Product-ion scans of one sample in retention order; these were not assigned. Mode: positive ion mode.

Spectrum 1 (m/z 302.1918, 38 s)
strong (>30%): 157.0793 302.1945
medium (5-30%): 81.0710 102.0901 113.0624 120.9473 123.1159 163.0284 202.1040 202.1470 203.1546 254.0929 257.0445 299.1039

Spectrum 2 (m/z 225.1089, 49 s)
strong (>30%): 225.1079
medium (5-30%): 97.9698 138.0527 152.9866 166.0418 174.9917 180.1412 184.9632 194.9621 203.1132 204.0493 205.0388 212.0434 221.0365

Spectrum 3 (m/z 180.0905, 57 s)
strong (>30%): 171.0832 180.0913
medium (5-30%): 83.0827 118.0483 125.0941 127.0516 133.0627 144.0634 145.0692 147.0566 150.0655 155.0418 155.9749 172.0632

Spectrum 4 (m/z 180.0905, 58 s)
strong (>30%): 171.0854 180.0891
medium (5-30%): 83.0840 118.0469 125.0953 144.0636 162.0815 173.0455 178.1148
weak (<5%): 124.0467 143.1062 159.0350 171.1243 177.8141

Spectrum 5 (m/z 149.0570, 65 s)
strong (>30%): 105.0326 149.0591
weak (<5%): 106.0376 115.9704 116.0016 120.0198 129.9987

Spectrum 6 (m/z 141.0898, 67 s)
strong (>30%): 97.0647 141.0909
medium (5-30%): 112.0284 116.9690 117.0428 118.0462 123.0803 126.0526 126.9748 127.0284 127.0494 131.9682 133.0397 135.0184

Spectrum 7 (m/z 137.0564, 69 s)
strong (>30%): 124.0526 137.0591
medium (5-30%): 77.0213

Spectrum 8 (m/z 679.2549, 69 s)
strong (>30%): 337.1030 365.1378
medium (5-30%): 177.9107 231.9250 243.1129 281.8594 337.0515 338.1093 366.1312 428.4987 438.9721 572.5151
weak (<5%): 563.9154 583.9189

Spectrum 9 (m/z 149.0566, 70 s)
strong (>30%): 149.0589
medium (5-30%): 105.0342
weak (<5%): 97.0093 100.0866 106.9701 117.0430 130.0382 132.9388 135.0520 136.1052

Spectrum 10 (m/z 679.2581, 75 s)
strong (>30%): 337.1045 365.1346
medium (5-30%): 222.8509 328.9645 336.9100 338.1083 366.1404 367.1401 564.3450 616.5891
weak (<5%): 173.0179 297.8717 306.8634 398.9434

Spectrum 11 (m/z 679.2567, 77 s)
strong (>30%): 337.1067 365.1364
medium (5-30%): 143.0470 337.0650 338.1043 366.1370 367.1451 422.0228 482.9034 511.5282
weak (<5%): 277.1654 366.2721 369.4241 379.0765

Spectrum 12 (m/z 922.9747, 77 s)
strong (>30%): 247.9329 677.9781 789.9894
medium (5-30%): 319.9377 321.9310 341.9367 431.9521 453.9472 454.9409 543.9655 565.9678 586.9655 657.9633 678.9686

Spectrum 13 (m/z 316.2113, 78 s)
strong (>30%): 149.0592
medium (5-30%): 105.0332 150.0627 216.1250 316.2112

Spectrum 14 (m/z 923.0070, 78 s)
strong (>30%): 677.9745 789.9861 923.0173
medium (5-30%): 229.9240 236.9621 247.9331 321.9280 341.9306 453.9539 565.9627 678.9723 790.9901
weak (<5%): 433.9421 807.9955

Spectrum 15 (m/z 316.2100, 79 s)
strong (>30%): 149.0594
medium (5-30%): 105.0318 150.0647 216.1225 316.2112

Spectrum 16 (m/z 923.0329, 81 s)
strong (>30%): 321.9271 677.9789 789.9893
medium (5-30%): 229.9215 247.9323 250.9141 433.9401 453.9520 545.9547 565.9627 566.9509 675.9815 678.9800 790.9899

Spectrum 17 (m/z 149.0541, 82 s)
strong (>30%): 105.0340
medium (5-30%): 99.0030 99.0770 106.0368 107.0270 112.0270 123.0406 125.0364 135.1008 139.0056

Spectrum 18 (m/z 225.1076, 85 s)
strong (>30%): 225.1083
medium (5-30%): 97.9692 105.0334 117.9762 125.0942 126.0597 153.0609 159.9730 179.9656 183.9278 184.9701 196.1273 203.0504 215.0382

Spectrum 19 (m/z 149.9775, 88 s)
strong (>30%): 149.9772
medium (5-30%): 95.0507 105.0333 118.9334 128.0172 134.0991 146.0304
weak (<5%): 102.9933 106.0345 106.9691 132.0043 134.9460 139.0564 148.0752

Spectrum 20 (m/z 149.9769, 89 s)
strong (>30%): 105.0346 149.9784
medium (5-30%): 78.0105 115.0071 123.0821 135.1036
weak (<5%): 117.9498 121.0619 126.9984 128.0197

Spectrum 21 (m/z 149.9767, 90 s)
strong (>30%): 149.9774
medium (5-30%): 105.0340 106.0376 121.0260 126.9929 135.1026
weak (<5%): 79.0593 86.0052 97.9893 123.0426 132.0086 146.0285

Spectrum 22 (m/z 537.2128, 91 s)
strong (>30%): 337.1047
medium (5-30%): 223.0938 225.1096 338.1173 460.5326
weak (<5%): 196.1066 292.0866 337.0358 363.1369 399.0735 407.1182 434.9634 436.9582 472.1864

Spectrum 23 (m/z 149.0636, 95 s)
strong (>30%): 105.0349
medium (5-30%): 79.0516 80.9916 95.0483 99.0013 101.0956 106.0387 106.0624 115.9623 127.0389 132.0777 140.9980

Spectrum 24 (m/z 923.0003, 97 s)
strong (>30%): 677.9778 789.9963
medium (5-30%): 247.9297 250.9112 319.9329 321.9309 433.9417 451.9506 453.9440 545.9543 565.9615 675.9832 678.9877 790.9907

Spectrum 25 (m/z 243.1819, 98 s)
strong (>30%): 243.1842
medium (5-30%): 102.0913 123.1177
weak (<5%): 81.0685 98.0617 101.0606 125.1313 147.0394 153.0146 182.0558 202.1117 208.0540 224.0614 229.1152

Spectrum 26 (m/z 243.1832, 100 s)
strong (>30%): 102.0913 243.1837
medium (5-30%): 123.1155
weak (<5%): 79.0572 81.0688 83.0478 84.0875 105.0305 140.9945 182.0596 186.0862 193.1118 207.1496 218.9996

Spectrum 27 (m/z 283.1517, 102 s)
strong (>30%): 283.1535
medium (5-30%): 74.8770 101.0196 135.1146 192.9970 193.0431 201.0480 201.0792 220.0269 220.9496 223.0945 244.9888 263.1772 275.0876

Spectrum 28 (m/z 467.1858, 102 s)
strong (>30%): 467.1899
medium (5-30%): 149.0603 179.0343 181.0344 219.0549 223.9694 266.1036 267.0515 286.1554 323.7020 365.1374 379.3546 412.0757 464.2347

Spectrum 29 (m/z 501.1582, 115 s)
strong (>30%): 501.1641
medium (5-30%): 184.9958 191.0027 220.0660 233.0462 284.1526 337.1031 373.0538 403.0708 437.1011 438.2884 467.0806 498.1729 499.1926

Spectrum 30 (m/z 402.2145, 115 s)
strong (>30%): 202.1098 402.2108
medium (5-30%): 123.1165 124.1237 146.0569 162.0768 178.1218 188.0243 247.0354 273.0269 306.1140 311.1531 341.0786 374.1494

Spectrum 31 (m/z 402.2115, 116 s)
strong (>30%): 202.1064 402.2123
medium (5-30%): 113.0615 123.1144 145.0480 184.0629 185.0789 201.0271 273.2531 282.0921 351.0557 385.1398 385.1943 400.2250

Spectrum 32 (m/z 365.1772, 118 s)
strong (>30%): 347.1654 365.1762
medium (5-30%): 111.0383 202.0887 204.0536 207.0523 213.0441 234.0339 247.0954 265.9753 283.0548 291.0783 291.8633 348.1739

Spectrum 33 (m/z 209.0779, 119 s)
strong (>30%): 209.0788
medium (5-30%): 94.0650 98.9920 105.0330 114.9730 120.0808 127.0406 130.1617 145.0990 149.0592 151.1112 165.0812 185.0371 190.0855

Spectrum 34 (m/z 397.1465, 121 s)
strong (>30%): 397.1481
medium (5-30%): 104.1089 106.0648 167.0712 190.1310 209.0782 234.0914 273.0798 308.8602 337.1044 347.6726 357.9706 367.4412 395.1989

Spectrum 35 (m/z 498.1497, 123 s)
strong (>30%): 185.0805 498.1502
medium (5-30%): 115.0384 133.0478 134.0514 153.0537 154.0626 186.0804 194.0528 209.0779 227.0895 281.1005 317.1236 347.1317

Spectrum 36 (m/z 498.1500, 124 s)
strong (>30%): 185.0811 498.1471
medium (5-30%): 133.0503 153.0540 186.0847 206.0564 209.0817 227.0897 251.0851 251.1237 263.0897 281.0989 337.1065 453.1346

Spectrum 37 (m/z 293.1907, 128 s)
strong (>30%): 193.1375 202.1059 293.1909
medium (5-30%): 81.0708 102.0911 123.1170 145.0493
weak (<5%): 99.0442 103.1005 124.1231 128.1027 146.0525 203.0285 206.1430

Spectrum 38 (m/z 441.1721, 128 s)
strong (>30%): 441.1725
medium (5-30%): 137.0573 199.0888 233.0771 237.0682 263.0855 271.0652 324.0819 341.9724 367.0289 369.0687 380.1252 421.1975 424.8205

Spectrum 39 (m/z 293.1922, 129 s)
strong (>30%): 193.1388 202.1075 293.1912
medium (5-30%): 81.0694 102.0909 123.1145 145.0500 185.1720 234.1756 250.1099
weak (<5%): 197.0133 206.1503 262.0548 291.0906

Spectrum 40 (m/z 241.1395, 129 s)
strong (>30%): 241.1419
medium (5-30%): 81.0678 89.0151 120.0806 123.0810 145.1019 151.0300 155.1129 159.0475 163.0781 163.1072 169.0572 170.0294 210.1140

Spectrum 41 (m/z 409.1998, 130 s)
strong (>30%): 391.1935 409.2030
medium (5-30%): 217.0557 230.1280 297.1007
weak (<5%): 97.1017 135.0433 181.0022 235.0818 298.1279 316.0246 342.2338 353.1237 379.9911

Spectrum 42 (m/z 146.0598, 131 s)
strong (>30%): 146.0583
medium (5-30%): 122.0169 128.0494 132.0434 144.0657

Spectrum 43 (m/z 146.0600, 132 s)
strong (>30%): 146.0614
medium (5-30%): 84.9612 100.1027 104.0453 128.0513 130.0499

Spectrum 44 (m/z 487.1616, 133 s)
strong (>30%): 209.0773 301.0728
medium (5-30%): 210.0744 302.0751 485.1215
weak (<5%): 163.0075 168.9837 226.0312 241.1367 287.1170 323.0232 347.6870 383.1363 389.1070

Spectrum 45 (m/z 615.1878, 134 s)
strong (>30%): 337.1034
medium (5-30%): 301.0702 302.0738 338.1096
weak (<5%): 339.1187

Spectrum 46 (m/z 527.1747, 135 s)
strong (>30%): 527.1738
medium (5-30%): 146.0701 167.0354 169.0478 209.1224 267.1536 298.1772 301.0812 329.0800 337.1128 459.4799 465.1769 467.1588
weak (<5%): 244.9965

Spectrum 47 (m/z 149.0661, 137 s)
strong (>30%): 95.0479 105.0329 135.1039
medium (5-30%): 106.0294 131.0878 132.0063

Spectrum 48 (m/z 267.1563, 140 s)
strong (>30%): 267.1559
medium (5-30%): 109.0619 128.0600 139.0416 167.0277 167.0500 184.8869 185.0971 198.0594 215.0279 220.1039 224.0398 236.9836 238.9877

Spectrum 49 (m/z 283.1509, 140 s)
strong (>30%): 283.1533
medium (5-30%): 105.0336 141.0535 151.0802 153.1228 162.0773 243.1455 245.1592 265.1428 281.1372
weak (<5%): 124.1206 166.0423 191.0729 249.1138

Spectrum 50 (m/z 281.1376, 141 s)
strong (>30%): 281.1336
medium (5-30%): 86.0342 109.0258 151.1108 152.9908 168.0132 190.0443 197.1365 213.0573 250.1160 251.1249 256.0627 265.1443 279.0876

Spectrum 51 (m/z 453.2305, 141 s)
strong (>30%): 453.2294
medium (5-30%): 140.0699 149.0584 183.0953 204.9809 209.0230 211.0690 251.1281 256.0059 313.1034 394.9872 435.2188 436.2254 451.1439

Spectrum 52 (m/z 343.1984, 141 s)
strong (>30%): 105.0326 163.0742 202.1065 243.1468 343.1974
medium (5-30%): 123.1158 145.0544 162.0733 164.0794 181.0500 227.0562 228.1266 265.0638 315.0724

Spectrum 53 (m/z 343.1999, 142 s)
strong (>30%): 105.0336 163.0744 181.0500 343.1964
medium (5-30%): 123.1206 163.0341 164.0777 202.1073 221.1183 228.1215 243.1418 284.1858 325.0891 341.1993

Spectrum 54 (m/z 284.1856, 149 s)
strong (>30%): 123.1176 145.0489 202.1097 284.1846
medium (5-30%): 203.0747 203.1064 209.0766 227.1275 243.1415 249.1532 256.1585 261.0889 265.1400 269.0920

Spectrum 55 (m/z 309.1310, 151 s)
strong (>30%): 309.1327
medium (5-30%): 105.0444 145.0506 188.0495 191.1046 207.1542 217.0875 218.1034 227.0204 234.0892 237.0283 278.0032 307.1817 307.2111

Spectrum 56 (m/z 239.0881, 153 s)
strong (>30%): 239.0887
weak (<5%): 95.0878 105.0717 135.0860 161.0978 174.0509 181.0652 182.1599 186.9938 209.9858 223.1178 229.1093 234.9284 235.0907

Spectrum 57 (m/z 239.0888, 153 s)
strong (>30%): 239.0898
weak (<5%): 96.0434 125.0970 133.0682 135.9069 163.0723 165.0900 199.0592 217.0743 222.0031 227.0619 228.0959 235.0540 235.0842

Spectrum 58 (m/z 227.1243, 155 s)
strong (>30%): 227.1235
medium (5-30%): 85.0679 105.0317 107.0507 134.9422 138.0296 141.0939 148.0587 151.1144 167.1093 191.1075 209.1142 209.1504 218.0337

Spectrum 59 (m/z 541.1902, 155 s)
strong (>30%): 337.1059 541.1881
medium (5-30%): 110.9781 137.0555 178.0943 227.1246 297.1234 297.1641 329.0858 337.0690 448.1483 498.4820 539.2620
weak (<5%): 338.1057

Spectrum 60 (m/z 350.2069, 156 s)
strong (>30%): 123.1176 143.0941 202.1084 216.1209 243.1489 250.1529 350.2090
medium (5-30%): 159.0644 184.1323 199.1427 217.1249 244.1524 263.1659 348.1138

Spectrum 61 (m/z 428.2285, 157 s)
strong (>30%): 346.1547 428.2295
medium (5-30%): 98.0964 154.0894 181.0590 188.1272 203.1032 235.0835 251.0359 267.1578 270.1326 349.0439 411.2067 420.9251

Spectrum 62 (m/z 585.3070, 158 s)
strong (>30%): 585.3085
medium (5-30%): 182.1009 240.0701 255.1050 267.1546 268.1629 275.0897 284.0381 337.1086 417.0848 567.3069 569.3097
weak (<5%): 383.1978 568.3071

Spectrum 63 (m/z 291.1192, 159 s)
strong (>30%): 291.1165
medium (5-30%): 84.0799 106.0352 117.0251 123.1119 151.0726 173.0828 185.1223 202.9186 231.0670 232.1061 233.0300 247.0498 282.1445

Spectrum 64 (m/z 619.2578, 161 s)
strong (>30%): 307.1523 619.2503
medium (5-30%): 249.1468 291.0917 297.1025 305.1019 311.1524 312.1491 323.1495 337.1034 349.1072 351.1155 473.2109 526.1348

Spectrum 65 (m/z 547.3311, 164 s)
strong (>30%): 89.0608 133.0863 337.1035 545.2017 547.3391
medium (5-30%): 134.0915 177.1131 221.1379 265.1603 303.1263 307.1376 338.1009 371.8861 545.1503

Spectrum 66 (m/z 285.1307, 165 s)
strong (>30%): 285.1295
medium (5-30%): 99.0474 101.0635 113.9078 125.0036 185.1316 189.0166 202.1084 245.1065 250.1896 251.0895 263.0254 267.1597 283.1535

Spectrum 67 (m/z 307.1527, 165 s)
strong (>30%): 307.1503
medium (5-30%): 84.9580 101.0586 149.1060 165.0714 181.0526 198.9363 199.1179 200.1331 202.1056 225.0896 233.0528 268.0707 305.1653

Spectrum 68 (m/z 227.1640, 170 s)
strong (>30%): 109.1011 127.1116 151.1107 209.1529 227.1620
medium (5-30%): 99.0806 110.1054 123.0800 123.1156 125.0966 127.0753 149.1322 169.1254 191.1410

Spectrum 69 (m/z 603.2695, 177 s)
strong (>30%): 245.0699 263.0803 415.1644
medium (5-30%): 227.0595 264.0834 416.1683 417.1682 433.1736
weak (<5%): 209.0495 246.0726

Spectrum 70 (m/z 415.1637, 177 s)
strong (>30%): 227.0564 245.0702 263.0793 415.1631
medium (5-30%): 171.0354 189.0388 205.0881 209.0490 227.1302 246.0729 264.0891 281.0904
weak (<5%): 210.0528 413.2350

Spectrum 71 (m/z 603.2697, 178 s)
strong (>30%): 245.0696 263.0790 415.1629
medium (5-30%): 227.0592 246.0737 293.1346 305.1300 337.1079 365.1334 415.0908 416.1659 417.1760 464.1452
weak (<5%): 323.1733

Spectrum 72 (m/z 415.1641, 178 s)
strong (>30%): 245.0703 263.0807 415.1674
medium (5-30%): 97.0656 153.0213 174.0883 189.0439 227.0604 264.0820 265.7548 281.0928 285.0537 319.0395 341.1565

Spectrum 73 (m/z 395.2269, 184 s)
strong (>30%): 89.0608 133.0866 144.0781 166.0914 177.1123
medium (5-30%): 102.0706 107.0675 155.0959 175.0974 188.1041 210.1165 221.1425 262.1544 337.1031

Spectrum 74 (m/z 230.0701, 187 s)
strong (>30%): 105.0339 215.0229 230.0700
medium (5-30%): 106.0375 149.0597 150.0624 160.9907 179.0028 197.0123 207.0537 216.0255 225.0636
weak (<5%): 163.0274 181.0380

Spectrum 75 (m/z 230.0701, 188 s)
strong (>30%): 105.0336 215.0226 230.0700
medium (5-30%): 106.0377 149.0596 150.0636 178.9995 181.0395 197.0120 207.0546 225.0643
weak (<5%): 95.0494 163.0277 198.0146

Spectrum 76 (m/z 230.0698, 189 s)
strong (>30%): 105.0333 215.0228 230.0701
medium (5-30%): 106.0377 149.0590 150.0624 163.0282 179.0010 181.0384 197.0112 207.0532 225.0641
weak (<5%): 145.0185 160.9914

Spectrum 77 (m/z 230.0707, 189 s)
strong (>30%): 105.0339 215.0228 230.0699
medium (5-30%): 106.0370 145.0241 149.0589 150.0627 160.9878 163.0298 179.0012 181.0377 197.0132 207.0483 225.0632

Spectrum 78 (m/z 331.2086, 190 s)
strong (>30%): 331.2081
medium (5-30%): 149.0589 329.1877
weak (<5%): 105.0335 150.0692 160.9854 197.0114 197.1357 225.0685 228.1015 230.0697 233.0817 285.0634 329.1567

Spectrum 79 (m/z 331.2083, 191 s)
strong (>30%): 331.2089
medium (5-30%): 149.0594 230.0707 329.1972
weak (<5%): 105.0313 149.0303 150.0608 226.1039 229.0772 231.0685 236.0756 247.0866 285.0633 329.1217

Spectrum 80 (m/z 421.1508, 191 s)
strong (>30%): 149.0589 211.0956 229.0747 247.0844 421.1549
medium (5-30%): 105.0319 150.0606 152.9939 199.0642 217.0738 219.0860 233.0749 307.0905 419.2341

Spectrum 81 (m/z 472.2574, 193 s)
strong (>30%): 472.2593
medium (5-30%): 89.0583 177.1133 188.1022 233.0786 265.1422 469.2539 470.2640
weak (<5%): 133.0854 210.1153 261.1121 461.2502 461.7655 462.2760

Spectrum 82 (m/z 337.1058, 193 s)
strong (>30%): 337.1044
medium (5-30%): 335.1823
weak (<5%): 101.0585 181.9206 195.1002 215.0226 221.0782 230.0734 233.0765 248.0939 279.1216 285.1426 295.0441 298.1447

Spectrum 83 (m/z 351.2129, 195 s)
strong (>30%): 351.2120
medium (5-30%): 151.0325 169.1215 293.1449 293.1698 349.1295 349.1697
weak (<5%): 151.0603 215.0151 235.0918 291.0841 308.0696 333.1688 333.1966

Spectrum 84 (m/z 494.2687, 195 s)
strong (>30%): 494.2733
medium (5-30%): 89.0602 133.0851 166.0904 177.1122 483.2797 483.7851 491.2622
weak (<5%): 210.1165 267.1605 283.1604 439.2467 491.7672 492.2687

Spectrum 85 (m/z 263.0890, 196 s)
strong (>30%): 263.0922
medium (5-30%): 83.0257 156.0947 157.0720 164.9623 171.0480 184.1003 184.7840 203.0691 205.1261 215.0682 216.1116 231.0631 249.0677

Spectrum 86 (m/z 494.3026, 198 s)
strong (>30%): 89.0596 133.0880 177.1133
medium (5-30%): 87.0409 124.0829 134.0894 177.0508 178.1133 199.1271 221.1393 233.0774 243.1496 294.1074 492.2824

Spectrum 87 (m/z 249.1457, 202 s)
strong (>30%): 249.1455
medium (5-30%): 210.0373
weak (<5%): 115.0686 126.0956 139.1148 144.8804 163.0718 169.0060 175.0409 205.1630 209.1117 234.1488 236.1231 241.0966

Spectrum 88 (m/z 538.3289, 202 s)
strong (>30%): 87.0445 89.0613 133.0853 177.1119 221.1367
medium (5-30%): 80.0536 90.0619 155.1000 223.1373 233.0779 265.1620 277.0962 337.1017 351.1985

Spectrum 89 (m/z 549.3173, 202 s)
strong (>30%): 337.1061
medium (5-30%): 89.0599 133.0868 144.0784 166.0914 177.1123 188.1016 210.1169 221.1364 233.0793 254.1388 276.1538 337.0634 338.1078

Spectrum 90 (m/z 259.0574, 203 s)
strong (>30%): 259.0568
medium (5-30%): 104.0698 132.9312 133.0609 161.0964 162.0616 163.1061 187.0757 193.0626 235.0791 237.1033 240.1225 242.1528 249.1142

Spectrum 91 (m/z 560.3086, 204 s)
strong (>30%): 89.0601 133.0855 177.1104 560.3104
medium (5-30%): 124.0794 155.0980 199.1252 221.1350 221.1555 265.1637 275.1310 337.1057 549.3162 549.8257

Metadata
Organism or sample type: Homo sapiens
Instrument: maXis
Preparation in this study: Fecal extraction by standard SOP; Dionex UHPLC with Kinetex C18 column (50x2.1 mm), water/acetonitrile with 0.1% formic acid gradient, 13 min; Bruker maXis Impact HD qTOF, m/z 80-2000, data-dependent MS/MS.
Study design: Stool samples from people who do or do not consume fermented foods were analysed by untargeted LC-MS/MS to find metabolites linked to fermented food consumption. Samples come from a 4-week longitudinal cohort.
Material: feces
Title: Danone fermentation study
